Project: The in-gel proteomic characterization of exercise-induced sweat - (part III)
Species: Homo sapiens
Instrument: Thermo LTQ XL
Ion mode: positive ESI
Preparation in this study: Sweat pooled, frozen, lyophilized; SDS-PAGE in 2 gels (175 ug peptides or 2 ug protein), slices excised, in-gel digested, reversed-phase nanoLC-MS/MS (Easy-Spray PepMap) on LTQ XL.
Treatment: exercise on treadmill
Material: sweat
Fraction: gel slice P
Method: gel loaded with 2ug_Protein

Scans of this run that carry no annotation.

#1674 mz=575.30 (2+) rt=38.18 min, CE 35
461.60 67
468.54 18
469.49 25
480.41 19
504.89 25
509.66 18
516.95 26
518.98 69
526.09 31
539.10 21
552.64 61
553.44 20
557.21 65
558.28 22
561.52 100
566.61 57
822.51 26
937.57 19

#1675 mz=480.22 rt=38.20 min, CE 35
235.03 15
237.20 6
253.08 100
334.17 14
336.17 5
337.20 10
352.22 74
363.18 6
365.39 17
381.24 22
408.34 10
434.26 14
435.28 14
445.21 9
452.27 44
461.41 9
462.30 48
463.23 7

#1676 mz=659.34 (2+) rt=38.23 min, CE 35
201.01 17
246.23 18
300.06 51
359.24 18
385.17 21
395.22 14
399.17 18
413.12 87
458.38 100
459.50 26
467.23 32
484.27 34
494.30 18
512.37 30
640.38 39
641.34 31
758.38 14
762.84 20

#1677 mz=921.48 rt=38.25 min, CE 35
480.33 19
570.48 13
579.39 42
669.44 12
676.40 11
694.39 40
707.47 25
793.40 47
804.51 44
805.45 11
806.47 19
822.40 18
875.48 11
889.32 12
893.54 30
898.65 13
903.02 49
903.68 100

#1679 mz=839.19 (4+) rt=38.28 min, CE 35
661.76 11
758.48 58
764.82 19
770.58 72
802.50 13
808.21 42
821.79 29
826.09 100
860.37 32
896.60 21
958.60 21
959.41 16
987.67 12
998.77 18
1155.61 20
1199.16 39
1200.00 85
1299.00 23

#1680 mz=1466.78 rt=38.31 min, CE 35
579.10 9
707.59 6
807.61 3
822.60 6
888.49 3
921.71 13
1034.42 11
1035.02 4
1149.66 22
1236.88 15
1292.84 3
1300.51 10
1317.90 26
1335.95 100
1404.72 3
1421.25 4
1430.76 9
1448.81 31

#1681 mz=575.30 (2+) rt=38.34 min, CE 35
461.27 30
462.00 49
495.91 22
503.28 22
504.67 23
517.01 30
518.04 25
518.97 72
525.95 38
538.97 21
552.37 26
553.08 54
557.36 49
561.60 100
566.45 35
822.49 23
937.60 20
1036.56 20

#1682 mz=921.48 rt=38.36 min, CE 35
480.22 14
570.51 10
579.45 53
678.40 13
694.42 28
707.42 14
793.49 52
804.45 44
806.51 24
822.65 19
875.48 9
889.69 26
890.48 10
893.66 33
898.37 14
899.14 12
902.78 56
903.61 100

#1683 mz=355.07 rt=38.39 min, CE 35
267.06 100
284.84 16
336.35 4
337.10 7
339.15 5

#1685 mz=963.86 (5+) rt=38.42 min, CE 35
538.95 3
903.43 32
1076.62 5
1094.48 3
1147.77 10
1152.14 16
1203.67 36
1204.36 100
1207.53 3
1241.70 5
1271.17 3
1309.04 9

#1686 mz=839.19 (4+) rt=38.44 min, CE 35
605.53 13
653.14 13
758.56 66
764.67 23
770.70 98
808.25 47
821.38 28
822.11 12
826.11 100
860.32 35
896.56 22
998.66 17
1016.66 12
1077.25 12
1199.66 22
1289.93 12
1298.79 21
1299.45 13

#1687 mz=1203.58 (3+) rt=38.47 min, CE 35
1111.53 61
1171.35 52
1175.07 25
1183.75 27
1186.44 67
1192.17 28
1361.02 35
1404.64 61
1461.72 78
1462.57 32
1518.17 49
1553.22 50
1561.67 100
1562.46 72
1610.87 32
1611.76 62
1666.80 26
1675.67 26

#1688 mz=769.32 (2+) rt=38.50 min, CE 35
520.34 40
637.22 30
665.96 32
674.43 21
675.16 40
695.67 18
724.47 17
733.35 19
741.37 21
750.65 72
751.50 100
752.39 19
756.64 19
759.71 67
1000.58 33
1018.55 62
1070.26 19
1348.61 38

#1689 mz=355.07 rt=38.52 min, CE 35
267.03 100
284.79 15
336.33 3
337.14 8
339.18 4

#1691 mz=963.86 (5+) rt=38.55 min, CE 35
604.05 4
653.41 4
746.71 8
902.84 3
903.46 20
911.04 4
911.85 5
938.17 3
1076.59 3
1094.53 3
1147.77 7
1152.16 15
1171.57 3
1172.37 3
1204.23 100
1241.70 4
1270.98 4
1308.91 6

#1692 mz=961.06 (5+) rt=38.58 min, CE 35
903.34 26
911.85 6
938.11 4
943.09 9
1079.48 6
1140.18 7
1144.02 16
1144.79 7
1148.51 35
1151.50 7
1168.64 5
1173.23 6
1176.77 6
1203.50 6
1204.13 100
1266.02 5
1304.10 9
1327.55 4

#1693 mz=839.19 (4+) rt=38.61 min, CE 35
758.52 81
759.50 22
764.70 19
770.69 100
799.11 14
808.34 54
820.90 13
821.77 27
825.31 15
826.15 97
827.18 13
854.40 17
860.39 36
896.59 22
998.90 18
1016.69 15
1298.72 14
1299.34 22

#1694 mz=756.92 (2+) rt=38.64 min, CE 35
542.24 9
581.38 9
590.41 100
591.05 21
626.03 84
667.39 8
686.60 8
710.66 7
737.83 9
738.67 13
739.49 12
744.87 7
747.28 10
748.14 10
961.57 7
1060.81 10
1082.83 16
1083.82 7

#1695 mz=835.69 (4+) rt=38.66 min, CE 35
758.49 73
759.54 28
765.07 18
766.04 38
803.62 32
817.85 25
818.49 41
821.94 21
822.69 100
855.72 41
951.23 20
983.15 17
991.85 20
1009.51 38
1068.39 24
1077.24 43
1291.74 22
1292.37 19

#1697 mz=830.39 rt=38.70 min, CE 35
258.14 13
276.17 14
328.99 18
389.27 25
395.54 9
396.25 4
413.67 8
414.29 9
423.98 91
441.60 37
442.23 100
502.42 7
555.14 83
656.30 5
684.35 5
810.33 4
811.69 13
812.48 40

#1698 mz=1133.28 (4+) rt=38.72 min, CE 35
1076.26 32
1080.71 40
1105.48 18
1113.24 26
1113.95 69
1213.85 27
1237.37 28
1261.01 19
1314.36 31
1315.02 22
1348.04 56
1348.76 22
1402.67 22
1426.05 19
1440.23 49
1440.92 100
1669.69 82
1670.67 59

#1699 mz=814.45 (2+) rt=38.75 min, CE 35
622.53 10
642.43 16
646.49 11
658.01 12
660.54 21
714.66 14
775.58 30
782.48 99
783.57 23
795.95 22
846.56 34
853.58 55
854.56 14
968.54 51
969.59 18
1115.64 100
1116.69 25
1243.79 15

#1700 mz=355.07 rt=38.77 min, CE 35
267.08 100
284.93 17
336.29 3
337.11 6
339.19 4

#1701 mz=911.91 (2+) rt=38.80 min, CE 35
658.23 12
744.76 11
777.52 24
780.51 11
856.65 17
871.31 14
878.90 9
880.91 16
882.27 16
884.54 13
889.05 23
892.30 9
893.27 51
894.27 100
897.34 11
1046.27 11
1122.02 12
1376.60 10

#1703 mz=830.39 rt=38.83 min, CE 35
258.27 10
276.17 11
301.12 4
329.13 12
389.31 19
395.98 6
414.09 11
424.01 67
441.99 100
502.31 6
555.06 56
656.35 4
666.32 4
794.47 4
797.60 6
811.50 8
812.40 39
818.42 4

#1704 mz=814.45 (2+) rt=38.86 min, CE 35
622.67 22
647.59 11
660.65 14
714.72 15
775.51 33
776.57 13
782.54 100
783.58 23
787.35 12
796.17 33
797.47 12
846.51 35
853.49 55
854.57 14
968.57 41
969.51 12
1115.64 77
1116.60 26

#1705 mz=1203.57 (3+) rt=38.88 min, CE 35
1105.70 20
1111.98 39
1160.02 21
1166.17 26
1171.65 37
1186.46 41
1192.71 21
1361.95 20
1404.63 34
1405.40 36
1461.82 42
1462.58 24
1518.95 23
1553.96 26
1562.18 100
1563.22 22
1602.78 21
1611.69 41

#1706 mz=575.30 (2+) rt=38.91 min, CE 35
461.58 100
480.12 27
503.79 28
504.79 41
516.84 38
519.04 85
525.81 52
539.13 48
553.14 93
554.81 29
556.82 66
557.45 94
558.30 40
561.37 88
562.11 59
565.75 39
566.67 61
822.72 30

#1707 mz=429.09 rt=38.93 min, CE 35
318.89 4
341.12 100
358.16 8
358.78 6
410.36 8
411.08 10

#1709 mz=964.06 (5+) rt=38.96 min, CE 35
538.96 3
746.79 3
903.53 27
911.37 5
946.58 3
1076.47 4
1094.50 3
1147.47 6
1148.15 4
1152.12 9
1152.83 3
1203.64 11
1204.43 100
1241.72 3
1242.36 3
1270.70 3
1308.86 6
1309.63 3

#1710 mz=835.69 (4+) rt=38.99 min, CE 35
758.48 59
759.45 11
765.76 20
770.82 11
787.80 15
788.44 54
804.02 22
806.48 60
817.31 38
818.35 100
819.57 12
820.70 12
822.58 94
855.48 19
1009.89 22
1068.74 17
1077.25 42
1292.16 25

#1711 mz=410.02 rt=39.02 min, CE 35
156.06 7
184.10 17
186.02 32
199.97 23
231.99 100
264.03 28
265.06 43
266.12 97
349.41 9
350.04 64
351.09 10
366.20 11
381.37 8
382.37 7
390.98 35
392.06 56
393.21 8
400.41 8

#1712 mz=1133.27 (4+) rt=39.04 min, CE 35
1058.76 13
1076.11 21
1080.79 40
1105.30 14
1105.94 13
1113.83 32
1115.40 16
1237.66 28
1261.22 14
1314.13 13
1314.84 15
1343.02 15
1348.35 39
1349.25 17
1421.95 14
1440.78 100
1669.87 47
1670.81 35

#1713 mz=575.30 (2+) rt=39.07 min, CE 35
447.64 19
461.61 61
480.19 22
504.74 24
516.97 18
517.88 24
519.00 57
525.97 34
530.93 18
552.32 23
553.26 57
557.12 100
558.20 24
561.58 96
566.16 59
567.05 21
822.53 36
937.62 23

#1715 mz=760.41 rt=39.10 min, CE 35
383.19 5
443.39 2
496.13 7
512.25 3
530.39 6
546.29 3
583.29 2
593.41 3
594.27 2
601.30 4
611.34 62
629.29 100
742.33 11

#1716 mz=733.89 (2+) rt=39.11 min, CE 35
487.33 7
536.79 8
575.32 21
579.35 16
602.61 9
609.93 13
612.01 7
618.91 22
620.43 8
645.59 15
650.67 13
654.50 26
659.44 62
668.43 100
921.62 14
973.55 7
1034.67 16
1149.66 11

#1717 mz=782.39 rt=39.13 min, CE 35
340.31 5
393.25 3
455.23 4
465.29 24
524.42 3
552.32 8
554.40 9
568.42 3
570.47 3
623.45 10
651.47 5
667.51 100
669.43 43
721.61 2
747.52 3
763.74 3
764.57 16
765.51 32

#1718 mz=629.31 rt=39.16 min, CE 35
302.26 7
328.23 6
383.14 10
399.20 5
401.22 10
443.17 9
496.16 19
498.27 5
512.30 9
514.35 11
516.29 8
530.25 5
583.28 9
584.30 7
593.14 9
594.22 6
601.32 13
611.28 100

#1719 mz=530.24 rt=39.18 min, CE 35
187.08 21
203.02 36
215.05 27
283.07 14
300.11 7
316.15 100
328.27 29
397.11 8
413.12 10
417.25 16
469.90 10
484.12 20
485.26 7
494.14 9
502.26 14
511.44 12
512.25 86
513.32 9

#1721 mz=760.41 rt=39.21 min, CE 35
383.18 5
443.17 3
496.16 7
512.23 3
530.19 6
546.35 3
583.35 3
593.32 3
594.31 2
601.28 5
611.25 65
629.30 100
742.37 12

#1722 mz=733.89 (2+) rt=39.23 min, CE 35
536.78 7
575.47 18
579.37 17
609.99 13
611.93 6
618.82 19
620.47 11
645.65 13
650.73 13
654.41 32
659.45 62
668.38 100
707.56 6
757.49 7
921.58 14
973.51 7
1034.68 16
1149.60 10

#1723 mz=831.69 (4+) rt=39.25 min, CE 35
596.71 18
605.72 18
653.25 19
758.52 38
760.75 21
773.39 38
798.43 19
814.54 17
816.51 24
818.87 100
881.98 21
944.18 16
1001.72 64
1002.41 54
1058.19 22
1058.90 23
1069.34 23
1108.77 17

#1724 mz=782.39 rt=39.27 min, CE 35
340.30 5
393.34 3
455.23 3
465.23 25
524.29 3
552.32 7
554.47 11
568.43 3
570.49 3
623.36 10
651.29 6
667.47 100
669.02 12
669.63 29
747.43 3
763.44 4
764.48 24
765.48 30

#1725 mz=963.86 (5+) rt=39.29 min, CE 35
653.61 6
903.37 29
911.15 6
945.55 9
946.49 7
1057.41 6
1076.38 5
1083.31 6
1143.70 6
1147.42 11
1148.09 14
1151.96 31
1154.82 6
1172.13 12
1203.95 100
1204.60 31
1241.68 5
1308.85 8

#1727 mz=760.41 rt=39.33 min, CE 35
383.20 5
443.26 3
496.13 7
512.21 3
530.23 5
546.30 3
583.27 3
593.35 4
594.26 3
601.26 4
611.28 63
629.26 100
741.75 2
742.48 10

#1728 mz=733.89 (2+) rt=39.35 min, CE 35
554.59 6
575.38 18
579.35 17
609.95 14
611.18 6
618.85 19
620.51 9
645.62 13
650.65 13
654.43 26
659.38 51
668.47 100
716.22 6
822.44 6
921.57 15
973.56 8
1034.67 15
1149.67 9

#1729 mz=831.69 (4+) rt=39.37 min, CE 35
379.86 19
653.17 23
758.59 51
759.69 38
773.29 46
780.35 56
797.91 19
813.89 26
816.64 38
817.80 26
818.72 99
820.52 21
881.93 26
944.32 24
1001.90 100
1009.48 30
1058.14 31
1069.25 23

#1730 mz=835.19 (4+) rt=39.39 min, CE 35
379.91 16
605.78 16
758.62 53
759.64 34
765.41 79
780.32 39
803.13 48
816.83 20
817.87 26
822.21 100
855.13 24
932.55 21
1009.02 75
1045.66 16
1065.82 19
1204.03 20
1290.75 16
1291.53 20

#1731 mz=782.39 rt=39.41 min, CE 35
340.24 6
350.13 2
455.34 4
465.31 26
524.47 3
552.37 7
554.41 8
570.36 4
623.48 11
651.45 7
667.46 100
669.32 43
721.61 3
747.58 3
763.72 11
764.65 30
765.49 31
772.79 4

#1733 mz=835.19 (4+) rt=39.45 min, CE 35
605.74 21
653.24 23
758.55 66
759.62 53
765.40 100
780.28 48
797.29 20
803.13 51
817.30 35
822.27 86
855.21 29
932.63 28
951.30 29
1008.71 45
1009.42 46
1065.63 33
1290.85 24
1291.66 23

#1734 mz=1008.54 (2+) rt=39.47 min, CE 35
758.60 27
780.29 17
836.82 100
845.53 20
932.63 59
933.66 27
942.76 14
951.20 65
951.88 66
971.56 44
990.94 32
991.77 23
1045.68 70
1046.69 26
1084.70 27
1201.90 60
1202.90 31
1314.97 19

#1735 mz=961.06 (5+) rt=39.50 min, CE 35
653.48 3
903.42 28
911.01 3
943.34 3
1074.76 3
1143.24 3
1144.06 7
1144.80 6
1148.40 17
1149.08 6
1176.76 3
1193.61 3
1203.41 4
1204.24 100
1237.21 6
1266.82 3
1303.93 3
1304.56 3

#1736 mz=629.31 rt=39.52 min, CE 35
302.23 8
383.30 6
400.99 6
417.23 7
443.17 8
496.34 15
512.30 13
514.26 11
516.34 8
524.05 6
530.28 9
583.24 10
584.29 7
593.42 10
601.33 16
610.84 53
611.47 100
619.49 10

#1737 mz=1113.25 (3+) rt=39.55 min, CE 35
836.84 16
932.52 28
933.80 16
951.49 29
953.39 15
998.81 24
1038.39 27
1045.73 19
1092.75 20
1095.71 17
1201.79 32
1332.04 17
1332.86 16
1388.96 14
1428.95 37
1430.08 15
1437.60 100
1438.50 63

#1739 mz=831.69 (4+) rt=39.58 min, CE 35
714.71 20
758.49 50
759.58 25
760.38 26
773.14 40
780.09 20
780.87 26
813.34 20
814.21 34
816.40 26
817.09 21
817.79 20
818.56 100
882.30 20
1001.82 67
1058.07 25
1069.01 19
1283.69 23

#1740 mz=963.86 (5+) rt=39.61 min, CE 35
653.60 4
746.62 3
903.43 20
911.13 3
944.40 3
945.71 5
946.71 6
1074.43 3
1076.42 3
1147.64 9
1152.03 22
1172.00 5
1176.86 3
1204.10 100
1208.87 3
1241.71 5
1270.77 4
1308.82 5

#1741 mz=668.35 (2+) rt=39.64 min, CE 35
536.69 23
545.24 33
554.54 24
575.38 100
579.36 56
609.83 40
610.94 29
612.01 33
618.85 31
645.65 37
649.98 43
650.71 78
654.46 99
659.41 85
707.45 28
757.40 30
822.55 34
921.53 43

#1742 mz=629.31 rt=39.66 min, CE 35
302.23 6
383.04 7
401.30 7
443.25 7
496.14 10
512.30 10
514.32 12
515.11 6
516.39 6
530.29 8
583.10 12
593.33 6
594.37 6
601.08 10
610.60 24
611.33 100
612.27 8
619.64 8

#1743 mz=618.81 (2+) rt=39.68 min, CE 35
495.96 11
504.12 16
505.10 39
517.95 15
552.39 13
560.33 9
561.34 14
562.37 11
566.34 22
579.44 24
596.03 23
600.18 14
601.23 32
604.97 21
609.93 100
658.40 13
909.58 11
921.55 9

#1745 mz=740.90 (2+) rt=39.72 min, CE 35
536.80 6
545.26 4
575.39 8
579.34 9
609.88 8
611.23 4
618.92 13
645.37 5
650.69 11
654.50 20
659.42 49
668.50 100
724.95 7
757.59 4
921.52 6
973.59 5
1034.90 6
1149.76 6

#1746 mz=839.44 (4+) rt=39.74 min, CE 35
379.81 12
596.76 11
605.80 11
653.31 12
662.33 13
758.55 76
759.54 23
770.94 81
808.67 42
821.66 19
822.60 13
826.23 100
860.67 50
896.61 17
987.86 16
998.96 26
1016.90 20
1299.52 20

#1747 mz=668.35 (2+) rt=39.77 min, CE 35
545.47 31
554.58 59
575.42 84
579.43 53
609.89 31
611.01 30
612.00 37
618.95 47
645.57 55
649.82 47
650.45 64
651.13 44
654.52 100
659.46 98
707.49 28
757.68 38
822.58 28
921.56 34

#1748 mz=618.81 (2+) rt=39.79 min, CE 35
495.83 16
504.13 13
505.09 45
518.08 13
552.39 18
561.36 14
566.36 32
569.42 19
579.37 28
595.80 14
599.95 20
600.75 27
601.42 16
605.10 25
609.87 100
658.49 15
794.55 13
909.54 14

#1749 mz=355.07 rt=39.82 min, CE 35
266.97 100
268.97 2
284.90 14
336.37 3
337.16 7
338.97 4

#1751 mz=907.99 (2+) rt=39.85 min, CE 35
491.20 2
560.26 4
571.37 3
629.23 4
647.28 6
665.35 3
673.43 4
699.43 6
742.34 11
760.36 24
778.46 10
827.49 3
890.09 2
1037.63 100
1098.60 2
1150.78 7
1237.78 6
1324.76 13

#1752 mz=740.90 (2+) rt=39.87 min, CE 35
554.48 5
575.46 9
579.32 8
602.66 6
609.95 7
618.86 13
645.58 7
650.66 8
654.56 17
659.46 49
668.49 100
707.38 5
724.93 9
757.53 5
921.57 6
973.61 5
1034.66 7
1149.64 5

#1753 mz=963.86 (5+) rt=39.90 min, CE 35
653.56 6
746.56 5
903.09 23
903.70 18
911.31 8
920.50 5
931.91 9
932.60 7
941.39 5
945.85 13
946.63 11
1147.57 10
1151.83 9
1152.43 8
1171.69 7
1203.46 7
1204.16 100
1309.00 5

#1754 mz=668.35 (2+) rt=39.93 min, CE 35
461.45 20
536.65 19
554.95 24
575.58 41
579.45 23
601.09 21
611.04 23
618.70 21
624.45 19
631.75 25
649.36 57
649.96 21
650.57 100
654.35 45
658.82 26
659.54 43
707.43 26
822.55 21

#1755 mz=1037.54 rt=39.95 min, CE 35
467.21 14
571.33 29
614.40 22
664.25 22
699.44 46
711.43 26
716.17 14
728.49 24
809.62 20
810.53 45
827.50 16
873.63 17
874.63 27
891.54 57
909.49 22
1018.81 25
1019.65 76
1020.68 100

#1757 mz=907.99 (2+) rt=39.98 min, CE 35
560.35 4
571.40 3
629.36 4
647.29 6
665.27 4
673.29 6
699.42 8
742.36 13
760.36 28
761.40 5
778.38 12
827.53 3
1037.64 100
1038.65 26
1150.75 8
1237.75 6
1324.77 12
1325.76 4

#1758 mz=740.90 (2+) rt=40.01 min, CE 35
536.78 5
575.48 6
579.36 12
609.89 11
611.89 5
618.92 13
627.30 5
645.40 7
650.67 15
654.45 24
659.41 48
668.45 100
722.42 8
723.43 6
724.95 13
921.59 8
973.63 6
1034.69 8

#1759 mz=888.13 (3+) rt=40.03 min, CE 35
758.54 24
836.80 17
870.00 29
871.09 100
876.50 56
877.21 66
932.63 19
951.18 43
951.86 28
1008.74 83
1009.45 76
1065.24 53
1065.92 44
1116.02 60
1173.03 39
1192.63 18
1201.29 43
1201.93 47

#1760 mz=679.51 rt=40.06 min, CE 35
209.09 8
210.18 2
226.15 4
326.44 3
335.73 4
336.36 6
337.40 2
417.47 3
435.42 21
436.33 3
452.42 6
453.41 6
552.71 2
562.42 4
569.61 4
643.51 6
661.03 8
661.63 100

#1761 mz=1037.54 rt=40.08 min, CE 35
536.12 13
571.55 26
664.48 21
699.43 37
808.55 28
809.59 32
810.47 46
873.42 18
874.59 30
891.45 65
909.54 22
921.66 15
1004.74 14
1008.64 14
1016.79 15
1018.64 55
1019.62 85
1020.66 100
